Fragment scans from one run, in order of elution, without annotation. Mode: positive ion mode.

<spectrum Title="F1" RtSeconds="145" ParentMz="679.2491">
<mz_array>337.1029 338.1067 365.1346 366.1393 367.1429</mz_array>
<intensity_array>51.7 9.1 100.0 24.2 3.6</intensity_array>
</spectrum>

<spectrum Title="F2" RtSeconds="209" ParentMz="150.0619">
<mz_array>77.0384 95.0487 105.0337 106.0468 150.0609</mz_array>
<intensity_array>20.5 29.6 100.0 5.5 3.2</intensity_array>
</spectrum>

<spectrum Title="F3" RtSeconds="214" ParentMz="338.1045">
<mz_array>105.0350 119.0812 135.1137 149.0100 189.0470 245.0695 263.0784 267.1573 336.1825 338.1042</mz_array>
<intensity_array>26.0 25.5 21.1 32.8 20.9 23.3 52.8 25.2 36.8 100.0</intensity_array>
</spectrum>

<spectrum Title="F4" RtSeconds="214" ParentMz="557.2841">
<mz_array>130.0857 147.1110 148.0034 181.0453 239.1797 241.1919 332.2507 337.1028 459.3169 460.3192 477.3275 478.3322 479.3312</mz_array>
<intensity_array>2.0 5.3 2.3 2.6 2.8 3.3 2.2 3.2 46.8 12.2 100.0 29.9 5.0</intensity_array>
</spectrum>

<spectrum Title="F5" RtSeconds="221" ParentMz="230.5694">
<mz_array>77.0385 95.0486 100.9904 105.0327 106.0356 116.9988 119.0004 145.0158 149.0581 150.0613 160.9894 163.0259 178.9997 180.0037 181.0374 197.0099 198.0131 215.0201 216.0238 219.0132</mz_array>
<intensity_array>8.2 11.9 2.6 98.4 9.7 2.7 4.0 3.3 47.0 6.9 18.0 6.0 36.9 2.4 3.9 68.1 6.1 100.0 7.6 2.1</intensity_array>
</spectrum>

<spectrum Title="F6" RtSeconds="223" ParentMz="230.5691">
<mz_array>77.0378 95.0482 105.0327 106.0358 116.9996 118.9999 145.0162 149.0579 150.0611 160.9895 163.0260 178.9995 180.0026 181.0365 197.0098 198.0133 215.0202 216.0226 219.0134</mz_array>
<intensity_array>7.8 11.7 100.0 10.0 2.8 2.9 2.7 48.9 7.6 14.9 5.3 33.9 2.0 3.7 55.9 4.4 80.7 6.4 2.1</intensity_array>
</spectrum>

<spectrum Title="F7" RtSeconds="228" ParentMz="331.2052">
<mz_array>105.0323 106.0351 149.0582 150.0616 329.1899 331.2060</mz_array>
<intensity_array>27.0 3.1 100.0 9.4 7.2 38.6</intensity_array>
</spectrum>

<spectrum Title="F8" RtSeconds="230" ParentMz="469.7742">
<mz_array>89.0598 131.0834 133.0857 144.0744 147.1163 171.1151 173.1297 177.1107 185.1303 213.1613 233.0750 261.1062 263.1209 335.2327 341.2436 353.2430 355.2591 371.2544 373.2679 409.2794 447.2301 467.2552</mz_array>
<intensity_array>34.7 38.0 68.1 16.5 23.0 28.5 17.9 26.8 19.5 22.3 39.0 22.8 17.8 17.1 17.1 50.1 100.0 31.0 17.8 67.5 21.3 39.5</intensity_array>
</spectrum>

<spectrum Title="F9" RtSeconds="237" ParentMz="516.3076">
<mz_array>80.0534 89.0594 102.0677 124.0786 126.0202 133.0839 145.1007 147.1150 159.1143 177.1107 199.1445 227.1408 233.0754 305.1316 306.1351 319.2390 337.2491 404.2685 415.3163 462.2643 463.2599 480.2749</mz_array>
<intensity_array>11.4 24.7 13.0 12.1 28.5 29.6 7.9 9.3 10.2 9.8 9.5 13.0 7.7 100.0 13.6 7.9 22.2 8.4 14.7 39.5 11.9 7.7</intensity_array>
</spectrum>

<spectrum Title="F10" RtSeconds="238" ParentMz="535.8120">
<mz_array>89.0592 102.0688 124.0793 133.0846 144.0753 148.0000 159.1135 166.0906 177.1112 221.1366 233.0746 265.1019 277.0928 295.1963 314.2143 323.1629 325.1206 326.1171 337.0995 437.2223 438.2699 533.2850</mz_array>
<intensity_array>90.4 19.8 24.9 100.0 22.6 15.2 11.9 28.5 48.8 13.4 14.7 19.1 22.2 12.7 16.0 14.0 51.2 14.9 34.2 12.7 19.1 18.2</intensity_array>
</spectrum>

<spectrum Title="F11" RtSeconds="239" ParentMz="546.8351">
<mz_array>89.0600 133.0847 177.1098 233.0759 337.1009 338.1043</mz_array>
<intensity_array>7.0 7.7 3.4 13.0 100.0 19.7</intensity_array>
</spectrum>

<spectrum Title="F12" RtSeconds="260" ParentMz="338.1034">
<mz_array>105.0319 105.0712 133.0984 135.0786 149.0114 149.0551 159.1156 175.1087 197.0137 215.0214 335.1809 336.1812</mz_array>
<intensity_array>20.1 9.5 7.0 8.9 8.1 7.6 7.0 7.2 8.2 12.6 24.7 100.0</intensity_array>
</spectrum>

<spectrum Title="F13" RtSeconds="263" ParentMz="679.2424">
<mz_array>126.0534 204.0840 337.1002 338.1032 363.1746 365.0168 365.1306 365.1858 366.1335 367.1320 367.2022 577.2984</mz_array>
<intensity_array>2.3 4.4 57.0 12.3 4.5 2.9 100.0 3.9 22.9 2.6 2.8 2.2</intensity_array>
</spectrum>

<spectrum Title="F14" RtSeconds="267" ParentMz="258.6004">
<mz_array>77.0387 95.0492 104.9975 105.0317 106.0363 115.0069 163.0741 164.0775 178.9988 197.0105 214.9844 215.0203 216.0249 233.0311</mz_array>
<intensity_array>2.6 4.2 2.4 100.0 7.3 3.3 37.7 6.4 10.5 21.6 2.7 19.4 2.2 2.7</intensity_array>
</spectrum>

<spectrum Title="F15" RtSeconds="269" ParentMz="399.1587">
<mz_array>89.0594 99.0428 105.0321 109.0986 145.0476 149.0574 150.0605 193.0819 233.0977</mz_array>
<intensity_array>3.9 10.1 20.5 2.4 3.8 100.0 7.6 2.3 3.4</intensity_array>
</spectrum>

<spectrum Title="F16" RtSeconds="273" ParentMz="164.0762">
<mz_array>77.0379 95.0478 96.0515 105.0336 106.0369</mz_array>
<intensity_array>23.5 29.5 2.3 100.0 7.9</intensity_array>
</spectrum>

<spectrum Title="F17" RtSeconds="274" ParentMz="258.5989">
<mz_array>77.0376 95.0476 105.0320 106.0354 133.0161 151.0261 160.9889 163.0724 164.0762 178.9987 197.0093 198.0118 209.0657 211.0237 215.0194 216.0232 229.0348 233.0275</mz_array>
<intensity_array>2.0 5.6 100.0 10.8 2.1 2.6 9.4 37.8 4.9 21.9 34.1 3.1 2.3 3.3 53.0 4.9 3.5 3.1</intensity_array>
</spectrum>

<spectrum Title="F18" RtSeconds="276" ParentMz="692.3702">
<mz_array>186.0551 204.0671 211.1458 253.1915 254.1938 271.2016 279.2055 280.2075 297.2160 298.2191 311.1792 315.2267 329.1883 400.2224 401.2263 418.2340 419.2362 436.2442 437.2342 454.2545 455.2579 457.1660</mz_array>
<intensity_array>6.1 4.3 5.5 57.6 13.0 6.3 51.8 12.0 100.0 20.2 4.4 10.5 7.3 13.9 6.0 37.4 12.8 22.1 10.5 50.1 16.5 17.4</intensity_array>
</spectrum>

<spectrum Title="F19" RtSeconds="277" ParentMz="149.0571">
<mz_array>77.0370 95.0477 96.0516 105.0330 106.0353 149.0576</mz_array>
<intensity_array>21.6 36.3 4.3 100.0 7.0 15.4</intensity_array>
</spectrum>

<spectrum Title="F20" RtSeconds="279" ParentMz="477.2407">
<mz_array>105.0317 117.0891 163.0727 164.0759 239.1239 240.1269</mz_array>
<intensity_array>19.6 9.3 100.0 10.5 30.1 5.4</intensity_array>
</spectrum>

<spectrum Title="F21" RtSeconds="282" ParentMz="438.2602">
<mz_array>121.0995 131.0829 133.0985 145.0977 157.0993 159.1156 171.1140 173.1307 185.1333 187.1459 199.1461 213.1593 225.1594 281.2223 282.2268 317.1290 377.1518 378.1554 402.2408 420.2491 435.2647 436.2678</mz_array>
<intensity_array>9.5 11.6 11.4 8.8 8.6 13.0 9.6 14.1 9.6 10.9 13.2 13.6 17.5 100.0 18.6 11.9 35.7 10.2 13.7 9.5 35.7 11.2</intensity_array>
</spectrum>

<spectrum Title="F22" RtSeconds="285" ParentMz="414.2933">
<mz_array>95.0475 105.0318 105.0687 107.0826 113.0590 117.0669 119.0835 131.0827 133.0996 135.1147 145.0987 147.1149 149.0572 150.0615 159.0640 159.1150 161.1310 175.1095 215.1750 321.2508 339.2631 414.2958</mz_array>
<intensity_array>3.2 15.4 4.5 3.2 6.8 4.4 4.3 4.9 6.5 3.5 3.9 6.2 100.0 10.5 4.7 4.0 4.3 6.5 3.5 6.2 8.9 5.7</intensity_array>
</spectrum>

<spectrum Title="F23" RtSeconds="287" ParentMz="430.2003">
<mz_array>105.0320 105.0680 113.0582 115.0374 131.0843 133.0993 135.1143 142.0765 147.1141 149.0573 150.0617 157.0979 159.0637 175.1082 193.0831 201.1593 227.1246 235.1294 236.1308 321.2529 339.2625 414.2917</mz_array>
<intensity_array>12.7 5.6 4.7 4.4 6.0 10.9 4.3 3.9 4.3 100.0 12.1 5.4 4.6 35.7 4.9 3.8 6.3 68.2 7.0 4.6 10.0 6.7</intensity_array>
</spectrum>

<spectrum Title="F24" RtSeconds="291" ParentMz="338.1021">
<mz_array>105.0322 149.0115 215.0190 319.2438 338.0989</mz_array>
<intensity_array>45.6 22.8 37.0 33.4 100.0</intensity_array>
</spectrum>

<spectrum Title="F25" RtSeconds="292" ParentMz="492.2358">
<mz_array>105.0675 117.0684 125.0928 131.0826 133.0983 135.0777 147.1146 157.0982 173.0940 175.1096 176.1140 193.1181 227.1232 235.1296 236.1328 245.1336 259.0895 261.1046 295.1491 317.1313 377.1519 437.1691</mz_array>
<intensity_array>19.2 18.3 11.9 19.7 44.3 12.5 11.6 23.0 24.4 100.0 9.9 15.6 25.7 88.1 15.6 29.4 13.9 15.7 9.8 13.8 18.4 18.2</intensity_array>
</spectrum>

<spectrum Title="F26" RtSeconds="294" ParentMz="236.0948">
<mz_array>77.0375 95.0489 105.0318 106.0381 163.0731 171.0307 189.0413 201.0366 227.0559</mz_array>
<intensity_array>3.2 8.3 100.0 3.1 24.3 2.4 5.7 2.3 8.8</intensity_array>
</spectrum>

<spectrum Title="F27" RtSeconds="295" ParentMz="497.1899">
<mz_array>97.1008 131.0821 133.1000 145.0986 147.1155 157.0988 159.1134 175.1096 233.0729 235.1301 253.1902 255.2052 259.0886 261.1051 262.1086 317.1319 351.1582 351.2979 377.1496 437.1690 438.1717 497.1926</mz_array>
<intensity_array>2.7 2.7 9.9 4.9 3.4 4.3 3.7 8.4 3.7 10.4 6.6 3.1 5.9 100.0 11.0 8.3 5.3 4.9 18.0 19.7 3.5 28.3</intensity_array>
</spectrum>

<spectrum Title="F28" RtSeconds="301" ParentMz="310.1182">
<mz_array>71.0118 86.9880 95.0847 100.0198 105.0315 111.0784 116.0144 117.0668 118.0303 121.0622 123.0771 134.0339 147.1136 149.0557 149.0928 163.0717 165.0863 166.9533 168.9537 184.9648 197.0060 205.1189</mz_array>
<intensity_array>11.3 4.5 4.1 15.4 7.6 3.1 29.1 4.0 25.5 3.6 3.9 3.1 3.2 6.0 4.6 4.2 4.8 100.0 3.1 10.1 3.5 6.6</intensity_array>
</spectrum>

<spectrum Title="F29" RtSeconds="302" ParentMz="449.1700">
<mz_array>105.0303 149.0561 149.0923 183.1032 191.1016 193.1162 233.0716 257.0951 327.1338 333.0869 334.0915 411.2275 447.2222 449.1682</mz_array>
<intensity_array>1.8 2.2 1.6 1.0 1.6 1.5 1.5 1.1 1.5 12.9 1.9 1.2 2.8 100.0</intensity_array>
</spectrum>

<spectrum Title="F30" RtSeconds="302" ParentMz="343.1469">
<mz_array>91.0508 95.0445 105.0318 105.0684 106.0340 107.0821 111.0430 121.0962 125.0948 131.0834 135.0423 137.0891 149.0572 150.0614 151.1060 163.0729 163.1083 164.0761 179.0661 197.0108 285.0564</mz_array>
<intensity_array>2.9 2.3 100.0 2.3 5.0 3.2 2.4 2.2 2.6 3.2 2.4 2.3 32.8 3.8 2.3 88.2 2.7 7.6 2.6 3.5 2.4</intensity_array>
</spectrum>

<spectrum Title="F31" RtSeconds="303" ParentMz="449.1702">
<mz_array>105.0320 125.0926 139.1093 149.0592 149.0934 163.0722 167.1058 185.1152 189.1079 227.1203 233.0768 241.1362 245.1359 259.1478 327.1351 333.0886 334.0898 335.0947 447.1835 447.2281 447.2705 449.1702</mz_array>
<intensity_array>1.5 1.5 1.0 1.6 1.3 1.1 0.8 0.8 0.9 0.9 2.9 1.5 0.9 1.8 1.2 25.6 4.6 0.9 0.9 1.0 1.1 100.0</intensity_array>
</spectrum>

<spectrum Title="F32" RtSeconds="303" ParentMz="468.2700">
<mz_array>145.0963 147.1143 159.1151 171.1131 183.1138 185.1288 186.0527 197.1292 211.1446 213.1602 223.1436 233.0754 237.1590 253.1904 254.1961 261.1040 279.2057 280.2081 297.2174 311.1793 400.2247 418.2342</mz_array>
<intensity_array>14.2 17.1 16.6 18.6 11.5 13.2 15.6 11.4 20.0 13.1 20.3 21.7 14.0 69.1 11.2 79.3 100.0 20.9 24.1 18.0 15.9 24.5</intensity_array>
</spectrum>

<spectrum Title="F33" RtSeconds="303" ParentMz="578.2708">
<mz_array>95.0472 117.0689 131.0843 143.0820 144.0881 147.0782 155.0832 157.0998 159.1134 183.1152 201.1239 202.1290 261.1051 261.1433 262.1077 337.0986 338.1012 365.1289 366.1333 403.1642 463.1835 523.2058</mz_array>
<intensity_array>8.3 5.9 4.2 24.8 3.5 5.5 3.1 6.3 10.3 6.4 41.0 5.9 63.8 12.2 10.7 100.0 29.0 17.2 4.4 6.2 11.0 13.3</intensity_array>
</spectrum>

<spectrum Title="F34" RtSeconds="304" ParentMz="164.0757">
<mz_array>77.0375 84.9585 95.0479 105.0332 106.0328</mz_array>
<intensity_array>15.5 2.6 24.5 100.0 4.6</intensity_array>
</spectrum>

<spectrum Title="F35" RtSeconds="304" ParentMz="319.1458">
<mz_array>105.0311 106.0376 143.0837 149.0551 150.0600 151.0617 197.1116 215.0182 319.1461</mz_array>
<intensity_array>9.0 3.0 2.1 7.7 7.0 5.3 19.1 3.4 100.0</intensity_array>
</spectrum>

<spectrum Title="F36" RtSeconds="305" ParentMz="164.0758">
<mz_array>77.0377 95.0478 105.0329 106.0404</mz_array>
<intensity_array>16.2 25.3 100.0 5.2</intensity_array>
</spectrum>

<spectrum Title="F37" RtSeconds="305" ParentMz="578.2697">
<mz_array>95.0480 117.0678 131.0833 143.0830 155.0820 157.0989 159.1133 183.1140 201.1241 202.1274 261.1047 261.1443 262.1093 321.1643 337.0985 338.1023 339.1061 365.1305 366.1342 403.1658 463.1855 523.2061</mz_array>
<intensity_array>9.5 3.9 7.2 33.5 3.5 3.7 13.5 9.7 39.9 7.2 60.8 12.0 11.2 3.5 100.0 27.5 4.6 18.5 5.1 5.5 9.7 12.4</intensity_array>
</spectrum>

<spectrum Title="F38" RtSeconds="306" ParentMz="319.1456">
<mz_array>93.0687 105.0322 106.0354 149.0562 150.0594 151.0632 197.1107 319.1462</mz_array>
<intensity_array>3.4 11.3 3.6 8.7 5.5 3.8 19.7 100.0</intensity_array>
</spectrum>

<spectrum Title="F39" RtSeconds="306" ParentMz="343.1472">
<mz_array>93.0676 95.0448 95.0841 105.0321 106.0354 107.0844 121.0620 123.0769 133.0975 135.0774 135.1175 137.0941 139.0735 147.1129 149.0576 151.1091 153.0856 163.0728 164.0759 209.0604 215.0221 263.1966</mz_array>
<intensity_array>3.4 3.0 3.6 100.0 7.7 3.2 3.1 2.5 2.9 2.6 5.1 2.4 2.7 2.6 11.4 2.9 2.5 87.9 10.0 2.6 3.0 3.1</intensity_array>
</spectrum>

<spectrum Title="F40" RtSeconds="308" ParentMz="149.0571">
<mz_array>77.0373 95.0480 105.0336 106.0370 149.0571</mz_array>
<intensity_array>26.4 27.6 100.0 8.3 20.2</intensity_array>
</spectrum>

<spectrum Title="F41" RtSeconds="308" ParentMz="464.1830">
<mz_array>89.0584 105.0312 149.0206 149.0572 150.0251 150.0603 193.0460 193.0835 233.0759</mz_array>
<intensity_array>2.6 13.4 30.5 100.0 2.1 10.9 2.8 6.2 2.1</intensity_array>
</spectrum>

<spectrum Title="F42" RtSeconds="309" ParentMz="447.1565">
<mz_array>89.0581 105.0324 149.0209 149.0571 150.0241 150.0606 163.0720 193.0835 229.0641 233.0799 297.2167 327.1341</mz_array>
<intensity_array>2.7 18.3 30.2 100.0 4.0 10.9 8.9 3.8 5.5 2.1 2.8 7.9</intensity_array>
</spectrum>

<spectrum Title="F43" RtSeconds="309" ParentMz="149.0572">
<mz_array>77.0380 95.0478 105.0324 106.0363 149.0576</mz_array>
<intensity_array>17.2 26.6 100.0 8.0 11.7</intensity_array>
</spectrum>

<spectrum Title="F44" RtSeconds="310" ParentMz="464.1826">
<mz_array>89.0555 105.0316 121.0257 126.0183 131.0833 135.1138 145.0991 147.1115 149.0213 149.0570 149.1300 150.0250 150.0604 159.1135 161.1283 177.1241 193.0464 193.0835 201.1607 203.1386 233.0754 461.2108</mz_array>
<intensity_array>2.9 16.5 3.8 4.7 2.8 3.3 4.7 4.4 45.3 100.0 5.2 6.3 15.3 3.4 4.7 3.4 3.4 7.1 4.0 2.8 2.9 3.0</intensity_array>
</spectrum>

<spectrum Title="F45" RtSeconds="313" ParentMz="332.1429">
<mz_array>105.0318 106.0365 121.0264 149.0569 150.0596 165.0520 166.0545</mz_array>
<intensity_array>30.7 2.8 10.1 100.0 8.1 23.4 2.2</intensity_array>
</spectrum>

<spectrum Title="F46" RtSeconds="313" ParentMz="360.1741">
<mz_array>95.0846 105.0314 106.0356 107.0844 108.0868 121.0253 121.1006 147.1146 149.0573 161.1293 163.0720 164.0756 175.0737 209.0552 285.0597 358.3022</mz_array>
<intensity_array>11.2 99.0 9.8 6.8 4.6 7.2 5.3 7.1 7.9 7.3 100.0 11.3 4.7 13.1 4.7 21.6</intensity_array>
</spectrum>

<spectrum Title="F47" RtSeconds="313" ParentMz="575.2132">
<mz_array>157.0977 183.1144 201.1243 259.0868 261.1048 261.1452 262.1065 263.1128 335.1770 337.0982 338.1007 339.1022 353.0901 365.1305 366.1323</mz_array>
<intensity_array>2.4 2.1 5.5 2.3 54.4 3.8 9.7 2.1 2.0 100.0 24.1 3.7 2.3 18.3 4.9</intensity_array>
</spectrum>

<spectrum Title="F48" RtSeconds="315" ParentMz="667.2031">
<mz_array>143.0703 169.0976 185.1295 227.1392 228.1420 287.1622 335.1735 335.2126 337.0984 338.1004 339.1061 347.1782 353.0373 353.0922 354.0962 355.0994 429.1800 489.2034 549.2216 550.2214 609.2407 610.2448</mz_array>
<intensity_array>3.4 6.8 2.3 14.9 3.4 6.6 3.9 6.5 100.0 20.3 4.9 3.2 2.4 92.5 16.1 2.4 3.2 8.8 15.2 2.5 33.2 7.7</intensity_array>
</spectrum>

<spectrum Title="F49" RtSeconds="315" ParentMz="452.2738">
<mz_array>105.0680 131.0844 133.0976 135.1145 145.0987 147.1151 149.1299 157.0966 159.1131 171.1160 173.1311 185.1294 187.1452 199.1442 211.1447 213.1599 225.1586 239.1715 281.2206 282.2258 402.2357 434.2605</mz_array>
<intensity_array>4.6 6.0 8.5 5.4 5.9 5.3 4.6 7.2 10.0 9.3 12.9 12.9 7.7 8.4 6.2 17.1 9.7 5.9 100.0 22.8 13.3 9.0</intensity_array>
</spectrum>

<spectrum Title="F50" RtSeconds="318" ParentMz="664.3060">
<mz_array>95.0472 117.0681 131.0825 141.0659 143.0816 147.0778 157.0983 169.0986 185.1286 209.1280 227.1391 228.1404 287.1577 288.1601 337.0984 347.1770 353.0912 407.2016 429.1817 489.1970 549.2205 609.2399</mz_array>
<intensity_array>12.6 6.4 6.4 6.6 8.8 5.8 5.9 37.0 16.1 12.3 100.0 8.9 32.6 7.2 14.0 11.9 8.6 6.5 6.1 13.9 27.9 47.6</intensity_array>
</spectrum>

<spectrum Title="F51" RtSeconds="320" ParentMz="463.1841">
<mz_array>121.0987 126.0203 133.1002 135.1147 145.0986 147.1150 149.0549 149.1302 161.1293 175.1439 185.1284 187.1452 201.1583 208.0579 215.1748 233.0731 261.1057 321.2507 339.2607 347.1021 348.1079 463.1840</mz_array>
<intensity_array>1.9 7.6 1.6 1.2 1.8 3.0 1.7 1.5 2.9 2.3 1.2 1.7 3.0 2.4 1.8 3.5 1.4 1.5 2.8 17.5 3.8 100.0</intensity_array>
</spectrum>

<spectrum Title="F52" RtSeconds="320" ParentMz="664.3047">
<mz_array>95.0474 117.0690 143.0823 157.0963 167.0834 169.0975 185.1295 209.1293 227.1384 228.1420 245.1474 287.1592 288.1619 337.0973 347.1772 349.1911 351.2046 371.2048 489.1989 527.2473 549.2210 609.2406</mz_array>
<intensity_array>19.7 6.2 8.3 6.4 7.1 43.5 18.1 13.6 100.0 16.0 8.0 53.7 10.1 15.6 12.4 10.3 6.3 6.0 17.9 8.2 30.1 58.0</intensity_array>
</spectrum>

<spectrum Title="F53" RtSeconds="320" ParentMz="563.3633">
<mz_array>105.0303 126.0209 135.1136 157.0991 163.0723 189.1129 213.0996 227.1201 251.1194 261.1071 321.1571 323.1796 327.0792 337.0973 385.3093 464.2757 520.2239 538.2396 539.2521 561.1752 561.3276 563.3659</mz_array>
<intensity_array>2.6 3.8 2.1 2.1 2.2 1.9 2.0 2.9 1.9 4.5 2.2 4.5 3.5 11.7 3.1 2.7 3.1 8.9 2.1 1.9 8.0 100.0</intensity_array>
</spectrum>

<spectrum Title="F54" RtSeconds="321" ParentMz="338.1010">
<mz_array>105.0326 149.0574 169.0109 215.0201 285.0579 338.1021</mz_array>
<intensity_array>20.3 40.3 15.2 19.5 17.2 100.0</intensity_array>
</spectrum>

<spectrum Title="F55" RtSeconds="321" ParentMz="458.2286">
<mz_array>95.0843 105.0307 115.0373 127.0741 149.0573 150.0609 155.0681 157.0974 159.0631 163.0717 173.0774 193.0816 215.0184 233.0735 255.1579 261.1312 285.0590 347.1032 365.1505 401.2221 455.2152 456.2161</mz_array>
<intensity_array>3.0 15.6 3.0 2.6 100.0 7.9 2.9 2.6 5.9 15.1 8.8 4.7 2.3 6.0 2.2 3.0 2.6 6.5 3.5 2.1 2.3 2.4</intensity_array>
</spectrum>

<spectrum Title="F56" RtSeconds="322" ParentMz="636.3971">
<mz_array>84.0440 126.0520 138.0524 139.0549 144.0614 145.0576 149.0934 159.1134 168.0613 177.1221 186.0724 187.0768 204.0826 205.0871 227.1227 337.0951 365.1268 397.3016 462.2896 498.3082 613.2896 633.3411</mz_array>
<intensity_array>2.9 60.4 29.5 2.6 7.6 5.1 2.6 6.8 11.6 3.0 18.9 3.1 100.0 4.6 4.0 6.9 3.2 11.3 2.7 4.7 2.8 3.4</intensity_array>
</spectrum>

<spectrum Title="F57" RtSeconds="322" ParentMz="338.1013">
<mz_array>93.0687 105.0348 107.0481 149.0103 151.0065 165.1227 167.0125 197.0095 215.0181 336.2206 338.1007</mz_array>
<intensity_array>19.3 54.6 20.0 24.7 29.9 19.0 20.3 24.0 21.7 19.8 100.0</intensity_array>
</spectrum>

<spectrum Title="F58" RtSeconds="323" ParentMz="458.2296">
<mz_array>105.0313 113.0502 115.0374 125.0943 149.0565 149.0959 150.0601 159.0609 159.1139 163.0722 173.0733 193.0808 227.1250 233.0751 243.0889 255.1586 347.1032 389.2161 401.2153 455.2552</mz_array>
<intensity_array>18.4 4.1 3.8 5.9 100.0 3.7 16.1 8.8 3.6 56.9 4.7 5.4 6.4 8.5 4.2 4.9 9.8 3.6 3.8 4.9</intensity_array>
</spectrum>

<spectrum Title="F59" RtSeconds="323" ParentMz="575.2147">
<mz_array>126.0213 149.0560 201.0408 219.0516 233.0730 237.0590 259.0868 261.1044 262.1046 269.1319 285.0964 303.1061 321.1155 333.1613 337.0978 338.1013 339.1090 365.1278 366.1288 457.1666 475.1757 573.2796</mz_array>
<intensity_array>2.3 2.5 2.3 4.2 2.9 4.7 3.0 58.8 8.6 3.2 2.4 6.2 12.7 3.1 100.0 21.6 3.2 16.5 4.3 2.4 3.0 2.4</intensity_array>
</spectrum>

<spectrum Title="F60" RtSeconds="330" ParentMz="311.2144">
<mz_array>81.0695 93.0689 95.0840 105.0315 105.0677 119.0470 133.0962 147.0405 149.0566 149.0953 150.0617 215.0201 311.2131</mz_array>
<intensity_array>2.4 4.4 2.2 42.7 3.8 10.2 3.3 9.3 100.0 2.7 5.1 2.6 2.7</intensity_array>
</spectrum>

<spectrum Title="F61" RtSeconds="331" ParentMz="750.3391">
<mz_array>95.0484 121.0606 131.0839 169.0971 195.1133 196.1149 209.1295 211.1446 235.1438 253.1535 254.1565 271.1663 313.1738 314.1759 373.1932 433.2083 455.1952 515.2147 553.2559 575.2343 635.2562 695.2740</mz_array>
<intensity_array>9.9 8.0 9.4 11.0 37.6 8.9 8.9 17.3 17.0 100.0 17.6 18.2 87.6 16.2 25.9 10.7 10.0 12.6 8.1 27.5 40.9 85.0</intensity_array>
</spectrum>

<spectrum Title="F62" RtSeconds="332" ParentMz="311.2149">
<mz_array>69.0697 77.0372 91.0510 93.0690 95.0832 105.0315 105.0676 121.0995 131.0818 133.0638 133.0953 135.0782 137.0928 147.0405 149.0565 151.0718 159.1137 165.0880 203.1032 215.0175 247.1288 309.1953</mz_array>
<intensity_array>3.0 4.4 4.3 2.9 7.2 44.6 4.9 3.8 3.6 3.2 5.1 5.0 3.1 4.2 100.0 5.7 5.5 3.9 10.7 5.2 3.0 5.3</intensity_array>
</spectrum>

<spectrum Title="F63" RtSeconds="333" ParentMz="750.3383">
<mz_array>95.0485 129.0667 169.0977 183.1123 195.1123 211.1436 235.1405 253.1535 254.1564 271.1637 313.1732 314.1772 373.1944 433.2139 493.2343 515.2162 553.2533 575.2304 613.2656 635.2519 695.2740 696.2756</mz_array>
<intensity_array>8.2 8.1 8.9 7.1 33.6 16.7 12.3 84.6 25.9 14.8 72.2 17.8 26.0 11.6 15.7 18.8 8.8 26.0 8.5 44.2 100.0 10.5</intensity_array>
</spectrum>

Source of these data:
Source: Homo sapiens
Instrument: maXis
Preparation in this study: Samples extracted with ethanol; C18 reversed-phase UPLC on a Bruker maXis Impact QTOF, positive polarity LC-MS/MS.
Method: C18 RP-UPLC maXis Impact positive mode
Clinical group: healthy late preterm infant
Material: feces
Repository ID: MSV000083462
